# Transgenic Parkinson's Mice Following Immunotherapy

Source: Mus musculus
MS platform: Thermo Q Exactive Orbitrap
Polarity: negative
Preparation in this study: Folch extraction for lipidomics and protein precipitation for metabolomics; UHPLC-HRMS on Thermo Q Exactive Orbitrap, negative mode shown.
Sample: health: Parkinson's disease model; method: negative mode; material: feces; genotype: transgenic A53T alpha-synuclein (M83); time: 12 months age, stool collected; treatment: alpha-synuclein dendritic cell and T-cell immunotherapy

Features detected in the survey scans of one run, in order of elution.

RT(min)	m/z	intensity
6.42	703.024	2.1e4
6.42	631.040	2.1e4
6.42	650.811	1.4e4
6.42	730.994	2.5e4
6.42	651.051	2.4e4
6.42	567.052	1.7e4
6.42	535.087	1.4e4
6.43	711.047	6.2e4
6.43	649.054	3.0e4
6.43	796.978	2.0e4
6.43	617.090	2.0e4
6.43	645.056	1.8e4
6.43	643.059	1.7e4
6.43	682.084	1.7e4
6.43	689.425	1.7e4
6.43	683.016	1.4e4
6.44	717.039	2.1e4
6.44	662.076	2.0e4
6.44	693.035	1.6e4
6.44	685.012	1.5e4
6.44	761.021	6.2e4
6.44	1048.865	2.1e4
6.44	559.124	1.9e4
6.44	629.043	1.9e4
6.44	676.092	1.6e4
6.44	760.028	1.5e4
6.44	456.219	1.4e4
6.44	1072.768	1.4e4
6.45	248.998	3.7e4
6.45	385.006	2.8e4
6.45	521.022	2.2e4
6.46	355.322	5.8e4
6.46	714.048	2.3e4
6.46	698.034	2.2e4
6.46	248.928	2.1e4
6.46	555.441	1.5e4
6.46	1744.682	1.5e4
6.46	1052.856	1.4e4
6.46	231.932	1.4e4
6.46	424.380	1.9e4
6.46	384.826	1.8e4
6.46	621.118	1.4e4
6.48	381.338	2.1e4
6.48	1050.861	1.8e4
6.48	1046.867	1.6e4
6.50	520.800	2.7e4
6.50	248.924	2.1e4
6.50	988.793	2.0e4
6.50	384.865	1.8e4
6.51	817.504	1.5e4
6.53	248.920	3.7e4
6.53	249.004	2.9e4
6.53	384.857	2.8e4
6.53	715.516	2.6e4
6.55	555.441	1.4e4
6.56	226.969	1.8e4
6.58	736.442	4.8e4
6.58	518.803	1.6e4
6.59	749.003	2.1e4
6.59	453.850	1.4e4
6.59	1473.737	1.7e4
6.60	248.996	4.3e4
6.60	385.006	3.5e4
6.60	248.985	2.3e4
6.60	964.806	1.8e4
6.61	248.931	2.2e4
6.61	411.221	2.1e4
6.61	384.983	2.0e4
6.61	520.784	1.8e4
6.61	384.879	1.6e4
6.62	524.206	2.4e4
6.62	765.014	2.3e4
6.62	794.983	2.0e4
6.62	1202.791	1.7e4
6.63	715.042	4.2e4
6.63	678.088	3.8e4
6.63	456.219	2.7e4
6.63	764.022	1.5e4
6.63	565.114	1.4e4
6.63	446.377	6.6e4
6.63	453.926	1.8e4
6.64	537.884	1.7e4
6.64	685.012	1.4e4
6.65	759.024	4.7e4
6.65	775.037	4.3e4
6.65	1216.761	3.2e4
6.65	311.296	2.5e4
6.65	520.974	2.1e4
6.65	673.862	2.0e4
6.65	337.311	1.8e4
6.65	560.370	1.8e4
6.65	599.818	1.6e4
6.65	455.848	1.6e4
6.65	926.808	1.4e4
6.65	607.102	1.4e4
6.65	810.995	1.4e4
6.65	667.002	1.4e4
6.65	680.086	3.0e4
6.65	656.839	2.5e4
6.65	659.893	1.9e4
6.65	595.819	1.9e4
6.66	937.390	6.4e4
6.66	838.850	2.7e4
6.66	683.076	2.2e4
6.66	672.835	1.8e4
6.66	597.819	1.6e4
6.66	238.858	1.4e4
6.67	733.427	5.9e4
6.67	777.033	3.0e4
6.67	779.434	2.8e4
6.67	869.402	2.6e4
6.67	776.887	2.5e4
6.67	567.901	2.3e4
6.67	792.785	2.0e4
6.67	520.846	2.0e4
6.67	538.882	2.0e4
6.67	808.997	1.5e4
6.67	1345.314	1.5e4
6.67	514.853	1.5e4
6.67	809.842	1.4e4
6.67	1073.364	4.4e4
6.67	731.054	3.5e4
6.67	726.067	3.5e4
6.67	1209.340	2.2e4
6.67	520.985	1.8e4
6.67	656.811	1.6e4
6.67	682.083	1.4e4
6.68	574.452	4.9e4
6.68	812.807	3.5e4
6.68	803.197	1.9e4
6.68	715.847	1.5e4
6.69	375.327	3.9e4
6.69	421.332	3.8e4
6.69	756.880	2.5e4
6.69	792.800	2.3e4
6.69	248.928	1.9e4
6.69	453.850	1.6e4
6.69	384.874	1.6e4
6.69	623.452	3.0e4
6.70	762.025	2.1e4
6.70	726.799	1.7e4
6.71	413.327	4.4e4
6.71	384.826	1.5e4
6.71	776.041	1.4e4
6.72	248.932	2.2e4
6.72	1110.853	2.1e4
6.72	439.342	1.6e4
6.72	809.842	1.6e4
6.72	720.446	1.6e4
6.72	459.844	1.4e4
6.73	248.923	4.3e4
6.73	520.799	3.5e4
6.73	384.863	3.2e4
6.73	212.882	1.5e4
6.73	227.015	1.4e4
6.73	1108.856	1.4e4
6.73	769.503	2.7e4
6.73	818.794	1.5e4
6.75	1126.782	1.7e4
6.75	558.461	1.4e4
6.75	1324.727	1.4e4
6.76	1112.851	1.7e4
6.76	248.935	1.5e4
6.76	1210.745	1.4e4
6.77	1258.743	2.4e4
6.77	654.890	1.5e4
6.77	771.044	1.7e4
6.78	248.919	4.3e4
6.78	798.542	3.3e4
6.78	226.943	1.5e4
6.79	249.004	3.8e4
6.79	385.019	2.9e4
6.79	521.042	2.3e4
6.79	735.845	1.5e4
6.79	389.306	1.9e4
6.79	614.899	1.7e4
6.80	810.995	1.4e4
6.80	776.041	1.4e4
6.81	397.889	1.4e4
6.85	248.927	2.8e4
6.85	384.826	1.5e4
6.86	248.991	1.9e4
6.87	574.452	4.4e4
6.87	453.850	1.4e4
6.88	248.985	1.6e4
6.88	257.908	1.6e4
6.88	1252.728	1.5e4
6.88	248.915	2.5e4
6.88	369.338	2.0e4
6.88	1202.792	1.8e4
6.90	249.001	3.7e4
6.90	776.815	1.4e4
6.91	384.851	2.2e4
6.91	248.997	4.0e4
6.91	248.926	3.2e4
6.91	521.021	2.6e4
6.92	248.974	6.4e4
6.92	520.788	2.6e4
6.92	808.535	1.4e4
6.93	1174.844	1.4e4
